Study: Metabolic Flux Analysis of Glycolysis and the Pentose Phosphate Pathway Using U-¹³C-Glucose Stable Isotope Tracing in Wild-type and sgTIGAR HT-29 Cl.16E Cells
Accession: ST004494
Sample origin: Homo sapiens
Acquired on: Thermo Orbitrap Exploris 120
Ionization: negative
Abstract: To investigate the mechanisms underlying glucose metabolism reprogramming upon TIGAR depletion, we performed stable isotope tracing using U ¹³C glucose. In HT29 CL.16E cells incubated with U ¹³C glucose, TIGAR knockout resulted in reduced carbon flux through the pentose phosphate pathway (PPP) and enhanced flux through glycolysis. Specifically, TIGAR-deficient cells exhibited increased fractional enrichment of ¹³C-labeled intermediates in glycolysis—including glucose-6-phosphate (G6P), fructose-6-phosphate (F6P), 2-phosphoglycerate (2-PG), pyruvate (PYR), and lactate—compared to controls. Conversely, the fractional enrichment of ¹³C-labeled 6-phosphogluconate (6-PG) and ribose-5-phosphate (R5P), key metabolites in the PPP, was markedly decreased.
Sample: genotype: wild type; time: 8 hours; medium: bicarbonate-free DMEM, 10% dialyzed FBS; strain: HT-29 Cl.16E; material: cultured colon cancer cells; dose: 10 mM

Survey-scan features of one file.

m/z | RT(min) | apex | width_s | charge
154.062 | 4.54 | 6.4e6 | 1 | -
118.051 | 4.54 | 4.1e6 | 2 | 1
171.039 | 4.54 | 2.9e6 | 2 | 1
74.025 | 4.54 | 2.2e7 | 1 | 1
195.051 | 4.54 | 5.7e6 | 3 | -
245.043 | 4.55 | 1.3e7 | 2 | 1
201.071 | 4.55 | 1.2e7 | 4 | -
251.063 | 4.55 | 7.7e6 | 2 | -
88.040 | 4.55 | 6.4e6 | 3 | 1
74.025 | 4.56 | 1.7e7 | 1 | -
242.076 | 4.56 | 2.8e6 | 2 | 1
127.051 | 4.57 | 8.8e6 | 1 | -
286.102 | 4.57 | 2.4e6 | 2 | 1
230.039 | 4.58 | 2.1e7 | 3 | 1
313.113 | 4.58 | 1.5e7 | 2 | 1
227.065 | 4.58 | 4.3e6 | 3 | 1
145.062 | 4.58 | 5.0e7 | 3 | 1
146.065 | 4.58 | 3.1e6 | 3 | 1
128.035 | 4.58 | 3.1e6 | 3 | 1
141.017 | 4.62 | 2.1e7 | 3 | 1
146.966 | 4.64 | 3.5e6 | 4 | -
239.040 | 4.67 | 2.3e6 | 2 | 1
131.046 | 4.67 | 8.8e6 | 1 | -
195.051 | 4.67 | 2.7e6 | 2 | 1
154.062 | 4.68 | 1.7e7 | 4 | 1
201.071 | 4.68 | 6.7e6 | 4 | 1
118.051 | 4.68 | 3.7e6 | 3 | 1
114.020 | 4.68 | 2.8e6 | 1 | -
170.057 | 4.68 | 2.0e6 | 3 | -
216.024 | 4.68 | 2.4e6 | 3 | 1
113.036 | 4.69 | 5.4e6 | 2 | 1
285.082 | 4.69 | 3.1e6 | 2 | 1
242.080 | 4.69 | 5.5e7 | 3 | 1
316.117 | 4.69 | 1.7e7 | 3 | 1
131.046 | 4.69 | 1.2e7 | 2 | 1
104.035 | 4.69 | 1.0e7 | 1 | -
245.090 | 4.69 | 2.1e6 | 3 | 1
107.045 | 4.69 | 2.1e6 | 1 | -
398.120 | 4.69 | 2.1e6 | 3 | 1
104.035 | 4.71 | 2.0e7 | 1 | -
74.025 | 4.71 | 9.9e6 | 1 | 1
102.056 | 4.71 | 8.1e6 | 2 | 1
107.045 | 4.71 | 6.5e6 | 1 | -
258.071 | 4.71 | 5.3e6 | 2 | -
261.081 | 4.71 | 2.2e6 | 2 | 1
74.025 | 4.72 | 1.1e7 | 1 | 1
231.060 | 4.72 | 8.2e6 | 2 | -
105.039 | 4.72 | 6.0e6 | 2 | 1
76.031 | 4.72 | 3.6e6 | 2 | -
106.042 | 4.72 | 2.9e6 | 3 | -
104.035 | 4.72 | 2.2e7 | 2 | -
234.070 | 4.72 | 5.6e6 | 2 | 1
232.063 | 4.72 | 4.3e6 | 2 | -
233.067 | 4.72 | 2.6e6 | 2 | -
105.039 | 4.73 | 5.2e6 | 2 | -
189.013 | 4.73 | 4.0e6 | 3 | -
141.017 | 4.75 | 1.0e7 | 2 | -
74.025 | 4.79 | 3.1e6 | 1 | -
319.136 | 4.79 | 2.4e6 | 2 | -
215.033 | 4.80 | 5.0e6 | 3 | 1
87.009 | 4.80 | 2.8e6 | 2 | 1
201.071 | 4.80 | 2.6e6 | 3 | -
179.056 | 4.80 | 9.9e7 | 2 | 1
239.077 | 4.80 | 1.2e7 | 2 | 1
161.046 | 4.80 | 1.1e7 | 2 | 1
180.059 | 4.80 | 6.7e6 | 2 | 1
74.025 | 4.80 | 2.5e6 | 1 | -
141.017 | 4.84 | 9.6e6 | 4 | -
146.966 | 4.98 | 2.3e6 | 18 | -
141.017 | 5.05 | 6.5e6 | 7 | -
214.049 | 5.09 | 6.2e6 | 1 | -
296.052 | 5.11 | 2.5e6 | 4 | 1
214.049 | 5.12 | 9.2e7 | 2 | 1
299.026 | 5.12 | 6.7e6 | 3 | 1
215.052 | 5.12 | 5.4e6 | 2 | 1
140.012 | 5.12 | 2.6e6 | 2 | -
451.086 | 5.12 | 6.0e6 | 2 | 1
759.244 | 5.13 | 2.3e6 | 2 | 1
141.017 | 5.16 | 5.6e6 | 1 | 1
146.966 | 5.17 | 2.1e6 | 2 | -
141.017 | 5.18 | 5.3e6 | 5 | -
328.058 | 5.24 | 7.0e6 | 4 | 1
306.077 | 5.25 | 2.0e8 | 2 | 1
308.083 | 5.25 | 7.0e7 | 3 | 1
310.090 | 5.25 | 2.1e7 | 2 | -
272.089 | 5.25 | 1.1e7 | 2 | 1
311.093 | 5.25 | 8.4e6 | 2 | 1
288.066 | 5.25 | 5.4e6 | 3 | 1
635.142 | 5.25 | 3.8e6 | 3 | 1
254.078 | 5.25 | 3.2e6 | 3 | 1
637.150 | 5.25 | 2.6e6 | 2 | 1
307.075 | 5.25 | 2.5e6 | 2 | -
330.065 | 5.25 | 2.4e6 | 4 | 1
191.020 | 5.25 | 2.0e6 | 2 | 1
202.079 | 5.25 | 2.0e6 | 3 | 1
141.017 | 5.30 | 3.8e6 | 6 | -
545.071 | 5.33 | 1.1e7 | 3 | 1
540.054 | 5.33 | 1.1e7 | 3 | 1
550.087 | 5.33 | 6.6e6 | 3 | 1
667.119 | 5.33 | 5.2e6 | 3 | 1
662.102 | 5.33 | 5.2e6 | 2 | 1
672.135 | 5.33 | 3.4e6 | 3 | 1
318.077 | 5.34 | 6.9e6 | 3 | 1
320.083 | 5.34 | 2.2e6 | 3 | 1
151.063 | 5.34 | 5.9e6 | 1 | -
191.020 | 5.34 | 4.9e6 | 1 | -
148.053 | 5.35 | 3.0e7 | 1 | -
128.035 | 5.35 | 1.4e7 | 1 | 1
102.056 | 5.35 | 9.2e6 | 1 | -
103.059 | 5.35 | 4.5e6 | 1 | -
104.063 | 5.35 | 2.1e6 | 1 | -
132.049 | 5.35 | 8.5e6 | 1 | -
105.066 | 5.35 | 5.9e6 | 1 | -
150.059 | 5.36 | 4.0e7 | 1 | -
131.045 | 5.36 | 6.8e6 | 2 | -
320.098 | 5.36 | 2.1e6 | 2 | -
146.046 | 5.36 | 1.3e8 | 2 | 1
148.053 | 5.36 | 7.0e7 | 2 | -
128.035 | 5.36 | 3.2e7 | 2 | 1
151.063 | 5.36 | 2.7e7 | 2 | 1
149.056 | 5.36 | 2.6e7 | 2 | 1
102.056 | 5.36 | 2.0e7 | 2 | -
130.042 | 5.36 | 1.7e7 | 2 | -
103.059 | 5.36 | 1.1e7 | 2 | -
133.052 | 5.36 | 6.0e6 | 1 | -
104.063 | 5.36 | 5.1e6 | 2 | -
106.069 | 5.36 | 4.0e6 | 2 | -
317.088 | 5.36 | 3.4e6 | 2 | -
315.081 | 5.36 | 3.1e6 | 2 | 1
168.028 | 5.36 | 2.1e6 | 3 | 1
134.037 | 5.37 | 8.2e6 | 1 | -
133.052 | 5.37 | 5.9e6 | 3 | -
319.094 | 5.37 | 2.8e6 | 2 | -
91.050 | 5.37 | 2.0e6 | 1 | -
273.038 | 5.37 | 4.4e7 | 2 | 1
133.034 | 5.37 | 3.6e6 | 1 | -
202.079 | 5.37 | 2.5e6 | 4 | 1
135.040 | 5.37 | 3.2e7 | 1 | -
136.044 | 5.37 | 1.5e7 | 1 | -
132.030 | 5.38 | 6.2e7 | 1 | 1
88.040 | 5.38 | 1.6e7 | 1 | -
89.044 | 5.38 | 5.3e6 | 1 | -
135.040 | 5.39 | 3.5e7 | 1 | -
88.040 | 5.39 | 1.7e7 | 1 | -
90.047 | 5.39 | 9.0e6 | 2 | -
91.050 | 5.39 | 7.2e6 | 2 | -
117.010 | 5.39 | 3.0e6 | 2 | -
118.014 | 5.39 | 2.9e6 | 2 | -
134.037 | 5.39 | 3.6e7 | 1 | -
115.004 | 5.39 | 5.9e6 | 2 | 1
193.026 | 5.39 | 2.9e6 | 5 | -
111.009 | 5.39 | 2.8e6 | 4 | -
132.030 | 5.40 | 5.8e7 | 1 | 1
290.060 | 5.40 | 3.3e6 | 3 | -
289.056 | 5.40 | 3.1e6 | 2 | -
287.050 | 5.40 | 2.8e6 | 2 | 1
291.063 | 5.40 | 2.5e6 | 2 | -
88.040 | 5.40 | 1.4e7 | 1 | -
225.099 | 5.45 | 2.8e6 | 3 | 1
141.017 | 5.47 | 3.2e6 | 5 | -
141.017 | 5.51 | 3.5e6 | 3 | 1
146.966 | 5.53 | 2.0e6 | 7 | -
117.019 | 5.54 | 2.5e6 | 1 | -
117.019 | 5.56 | 8.4e6 | 2 | 1
73.030 | 5.56 | 4.5e6 | 2 | -
117.019 | 5.57 | 7.8e6 | 2 | 1
641.100 | 5.59 | 3.8e6 | 3 | 1
619.118 | 5.60 | 9.3e7 | 2 | 1
614.101 | 5.60 | 6.0e7 | 2 | 1
621.124 | 5.60 | 3.8e7 | 2 | 1
606.074 | 5.60 | 3.0e7 | 2 | 1
611.091 | 5.60 | 2.9e7 | 2 | -
612.094 | 5.60 | 2.6e7 | 2 | -
617.111 | 5.60 | 2.2e7 | 2 | -
613.098 | 5.60 | 2.1e7 | 2 | -
618.114 | 5.60 | 1.7e7 | 2 | -
636.083 | 5.60 | 2.7e6 | 3 | 1
202.079 | 5.60 | 2.4e6 | 2 | 1
271.926 | 5.60 | 2.1e6 | 2 | 1
96.970 | 5.60 | 2.0e6 | 2 | -
101.024 | 5.61 | 2.0e6 | 1 | -
141.017 | 5.63 | 2.7e6 | 3 | -
141.017 | 5.64 | 2.9e6 | 3 | -
147.030 | 5.67 | 2.9e6 | 2 | 1
129.019 | 5.67 | 2.3e6 | 2 | 1
96.969 | 5.68 | 3.4e6 | 1 | -
333.059 | 5.68 | 1.7e7 | 2 | 1
191.020 | 5.68 | 2.4e6 | 4 | -
336.069 | 5.69 | 3.2e6 | 2 | -
78.959 | 5.69 | 1.3e8 | 1 | -
198.918 | 5.69 | 5.2e6 | 1 | -
338.989 | 5.69 | 3.9e6 | 4 | 1
512.823 | 5.70 | 3.3e6 | 4 | -
178.940 | 5.70 | 2.4e6 | 3 | -
398.886 | 5.70 | 2.0e6 | 4 | -
316.869 | 5.70 | 2.0e6 | 4 | 1
176.936 | 5.70 | 1.5e8 | 2 | -
194.947 | 5.70 | 5.1e7 | 4 | 1
158.925 | 5.70 | 2.9e7 | 4 | -
203.087 | 5.70 | 2.3e6 | 4 | -
78.959 | 5.71 | 1.3e8 | 2 | 1
414.846 | 5.71 | 1.7e7 | 4 | 1
98.974 | 5.71 | 2.2e6 | 3 | -
216.928 | 5.71 | 7.9e6 | 5 | -
314.905 | 5.71 | 6.5e6 | 5 | -
198.918 | 5.71 | 5.9e6 | 3 | -
202.079 | 5.71 | 3.5e6 | 4 | 1
278.950 | 5.71 | 3.2e6 | 4 | -
334.880 | 5.71 | 3.0e6 | 4 | -
436.828 | 5.71 | 2.3e6 | 4 | -
96.970 | 5.72 | 2.4e8 | 2 | -
412.882 | 5.72 | 2.0e6 | 5 | -
292.923 | 5.72 | 4.4e6 | 5 | -
236.903 | 5.72 | 2.9e6 | 4 | -
178.884 | 5.73 | 2.0e6 | 4 | -
78.959 | 5.74 | 7.3e7 | 2 | -
178.884 | 5.75 | 2.1e6 | 3 | -
196.895 | 5.75 | 1.4e7 | 7 | -
191.020 | 5.75 | 2.3e6 | 2 | -
96.970 | 5.76 | 9.6e7 | 1 | -
96.970 | 5.77 | 6.4e7 | 3 | -
624.177 | 5.77 | 2.1e6 | 2 | 1
399.102 | 5.78 | 3.2e6 | 2 | -
96.970 | 5.78 | 3.9e7 | 1 | -
78.959 | 5.78 | 2.6e7 | 1 | -
78.959 | 5.79 | 3.8e7 | 4 | -
133.014 | 5.79 | 1.4e7 | 2 | -
137.028 | 5.79 | 5.6e6 | 1 | -
115.004 | 5.80 | 1.0e7 | 2 | 1
118.014 | 5.80 | 5.0e6 | 5 | -
117.010 | 5.80 | 4.9e6 | 1 | -
119.017 | 5.80 | 2.4e6 | 3 | -
133.014 | 5.81 | 2.7e7 | 5 | 1
136.024 | 5.81 | 1.4e7 | 5 | -
135.021 | 5.81 | 1.4e7 | 4 | -
71.014 | 5.81 | 2.0e6 | 2 | -
576.085 | 5.82 | 3.9e7 | 2 | 1
571.068 | 5.82 | 1.9e7 | 2 | 1
578.091 | 5.82 | 1.8e7 | 2 | 1
115.004 | 5.82 | 9.5e6 | 2 | -
575.081 | 5.82 | 3.7e6 | 2 | -
431.039 | 5.83 | 1.1e7 | 2 | 1
210.029 | 5.83 | 1.1e7 | 1 | -
426.022 | 5.83 | 1.0e7 | 2 | 1
168.981 | 5.83 | 3.9e6 | 2 | 1
192.018 | 5.83 | 2.0e6 | 1 | -
96.970 | 5.83 | 1.4e7 | 2 | -
78.959 | 5.84 | 4.7e7 | 2 | -
120.981 | 5.84 | 2.1e6 | 2 | -
78.959 | 5.84 | 4.7e7 | 1 | -
96.970 | 5.84 | 1.4e7 | 2 | -
210.029 | 5.84 | 1.2e7 | 1 | 1
421.064 | 5.84 | 1.1e7 | 2 | 1
137.028 | 5.84 | 5.5e6 | 1 | -
632.100 | 5.84 | 4.3e6 | 2 | 1
289.995 | 5.84 | 4.3e6 | 2 | 1
192.018 | 5.84 | 3.2e6 | 1 | 1
843.136 | 5.84 | 2.3e6 | 2 | 1
193.026 | 5.85 | 2.2e6 | 2 | 1
78.959 | 5.85 | 3.7e7 | 1 | -
265.043 | 5.85 | 2.7e6 | 2 | -
135.021 | 5.86 | 1.0e7 | 5 | -
191.020 | 5.87 | 5.2e6 | 5 | 1
193.026 | 5.88 | 2.4e6 | 3 | 1
136.024 | 5.88 | 7.0e6 | 2 | -
133.014 | 5.89 | 1.3e7 | 6 | -
96.970 | 5.89 | 4.9e6 | 2 | -
78.959 | 5.91 | 3.4e6 | 1 | -
137.028 | 5.91 | 2.6e6 | 2 | -
133.033 | 5.93 | 2.0e6 | 1 | -
130.023 | 5.94 | 3.4e6 | 2 | -
132.029 | 5.94 | 2.2e6 | 2 | -
88.040 | 5.94 | 2.2e6 | 2 | -
175.016 | 5.94 | 2.1e6 | 2 | -
86.033 | 5.94 | 3.5e6 | 2 | -
135.021 | 5.96 | 4.5e6 | 2 | -
137.028 | 5.97 | 3.2e6 | 1 | -
141.017 | 5.98 | 2.0e6 | 9 | 1
78.959 | 5.99 | 1.3e7 | 1 | -
136.024 | 5.99 | 1.2e7 | 2 | -
117.010 | 5.99 | 4.1e6 | 2 | -
133.014 | 6.00 | 2.5e7 | 8 | 1
137.028 | 6.00 | 5.8e6 | 5 | -
118.014 | 6.00 | 4.2e6 | 3 | -
135.021 | 6.01 | 1.2e7 | 1 | -
191.020 | 6.01 | 3.9e6 | 4 | -
608.212 | 6.01 | 2.9e6 | 4 | 1
193.026 | 6.01 | 2.1e6 | 4 | -
168.043 | 6.02 | 3.3e7 | 4 | 1
136.024 | 6.02 | 1.2e7 | 4 | 1
189.052 | 6.02 | 1.2e7 | 2 | -
242.080 | 6.02 | 9.6e6 | 5 | 1
115.004 | 6.02 | 9.4e6 | 3 | 1
117.010 | 6.02 | 4.1e6 | 1 | -
96.970 | 6.02 | 3.2e6 | 2 | -
191.058 | 6.02 | 2.4e6 | 2 | -
119.017 | 6.02 | 2.1e6 | 4 | 1
71.014 | 6.02 | 2.0e6 | 4 | -
78.959 | 6.02 | 1.5e7 | 4 | -
203.067 | 6.02 | 2.6e6 | 2 | 1
117.010 | 6.03 | 3.5e6 | 2 | -
132.030 | 6.06 | 2.4e6 | 2 | -
115.004 | 6.06 | 6.0e6 | 2 | 1
137.028 | 6.06 | 3.8e6 | 5 | -
141.017 | 6.06 | 2.0e6 | 8 | -
136.024 | 6.07 | 8.0e6 | 2 | -
96.970 | 6.07 | 2.6e6 | 2 | -
96.970 | 6.11 | 2.6e6 | 1 | -
265.043 | 6.13 | 4.1e6 | 3 | -
96.970 | 6.13 | 2.9e6 | 2 | -
191.020 | 6.15 | 9.6e6 | 2 | 1
193.026 | 6.15 | 4.6e6 | 2 | 1
111.009 | 6.15 | 3.9e6 | 2 | -
96.960 | 6.16 | 2.8e7 | 1 | -
96.960 | 6.17 | 7.0e7 | 2 | 1
96.960 | 6.17 | 7.0e7 | 2 | 1
194.927 | 6.17 | 1.8e7 | 2 | 1
259.839 | 6.17 | 2.3e6 | 2 | -
216.909 | 6.17 | 2.1e6 | 2 | -
193.026 | 6.20 | 4.2e6 | 1 | 1
111.009 | 6.20 | 2.3e6 | 1 | -
136.024 | 6.20 | 2.8e6 | 3 | -
135.021 | 6.21 | 2.7e6 | 3 | -
133.014 | 6.21 | 5.4e6 | 2 | -
111.009 | 6.23 | 2.6e6 | 1 | -
193.026 | 6.24 | 3.5e6 | 1 | 1
78.959 | 6.24 | 2.6e6 | 2 | -
187.996 | 6.25 | 2.4e6 | 2 | -
78.959 | 6.25 | 4.3e6 | 1 | -
532.975 | 6.25 | 2.7e6 | 4 | -
592.996 | 6.26 | 1.0e7 | 4 | -
587.979 | 6.26 | 1.0e7 | 4 | 1
134.047 | 6.26 | 8.3e6 | 4 | -
431.039 | 6.26 | 4.2e6 | 5 | 1
392.903 | 6.26 | 3.2e6 | 4 | 1
415.931 | 6.26 | 2.9e6 | 4 | 1
133.014 | 6.26 | 2.6e6 | 4 | -
527.958 | 6.26 | 2.4e6 | 4 | 1
217.003 | 6.26 | 2.0e6 | 5 | 1
511.005 | 6.26 | 4.6e7 | 4 | 1
505.988 | 6.26 | 4.4e7 | 4 | 1
191.020 | 6.26 | 9.3e6 | 3 | -
265.984 | 6.26 | 6.6e6 | 4 | 2
593.999 | 6.26 | 6.5e6 | 4 | 1
263.475 | 6.26 | 6.5e6 | 4 | 2
201.026 | 6.26 | 5.8e6 | 3 | 1
397.920 | 6.26 | 4.6e6 | 4 | 1
193.026 | 6.26 | 4.5e6 | 4 | 1
426.022 | 6.26 | 3.9e6 | 5 | 1
519.481 | 6.26 | 2.8e6 | 3 | 2
510.002 | 6.26 | 2.3e6 | 4 | -
135.051 | 6.26 | 2.2e6 | 4 | -
78.959 | 6.27 | 3.4e6 | 4 | -
111.009 | 6.28 | 3.8e6 | 4 | -
191.020 | 6.29 | 9.5e6 | 4 | 1
111.009 | 6.31 | 3.4e6 | 3 | -
133.014 | 6.33 | 2.0e6 | 2 | -
338.066 | 6.34 | 2.5e6 | 2 | 1
133.014 | 6.41 | 2.5e6 | 12 | -
191.020 | 6.49 | 2.4e6 | 2 | -
113.016 | 6.54 | 4.3e6 | 2 | -
115.022 | 6.54 | 3.6e6 | 1 | -
195.033 | 6.56 | 1.1e7 | 2 | -
196.036 | 6.56 | 1.0e7 | 3 | -
112.012 | 6.56 | 4.9e6 | 2 | -
116.026 | 6.56 | 2.3e6 | 2 | -
113.016 | 6.56 | 6.0e6 | 3 | -
114.019 | 6.56 | 4.1e6 | 3 | -
297.000 | 6.57 | 2.0e6 | 3 | 1
569.969 | 6.58 | 2.3e6 | 5 | 1
487.978 | 6.58 | 1.2e7 | 5 | 1
489.985 | 6.58 | 5.9e6 | 5 | -
482.961 | 6.58 | 5.9e6 | 4 | 1
490.988 | 6.58 | 3.2e6 | 4 | 1
408.012 | 6.58 | 2.4e6 | 6 | 1
193.026 | 6.60 | 2.8e7 | 9 | 1
195.033 | 6.60 | 1.3e7 | 2 | -
196.036 | 6.60 | 1.2e7 | 7 | 1
112.012 | 6.60 | 6.2e6 | 3 | -
197.040 | 6.60 | 5.0e6 | 9 | 1
192.023 | 6.60 | 2.7e6 | 3 | -
113.016 | 6.61 | 6.5e6 | 6 | -
115.022 | 6.61 | 5.3e6 | 2 | -
111.009 | 6.62 | 9.4e6 | 5 | -
116.026 | 6.62 | 2.7e6 | 4 | -
114.019 | 6.62 | 4.9e6 | 6 | -
191.020 | 6.62 | 2.4e7 | 9 | 1
307.075 | 6.62 | 1.0e7 | 4 | 2
304.061 | 6.62 | 5.3e6 | 4 | -
306.076 | 6.62 | 3.2e6 | 4 | -
306.067 | 6.62 | 3.1e6 | 4 | -
307.070 | 6.62 | 2.0e6 | 3 | 2
611.144 | 6.63 | 9.5e7 | 3 | 1
613.152 | 6.63 | 6.3e7 | 3 | 1
305.069 | 6.63 | 3.2e7 | 3 | 2
615.158 | 6.63 | 3.0e7 | 4 | 1
306.072 | 6.63 | 1.9e7 | 4 | 2
272.089 | 6.63 | 7.5e6 | 4 | 1
338.049 | 6.63 | 3.6e6 | 3 | 1
202.079 | 6.63 | 2.6e6 | 4 | 1
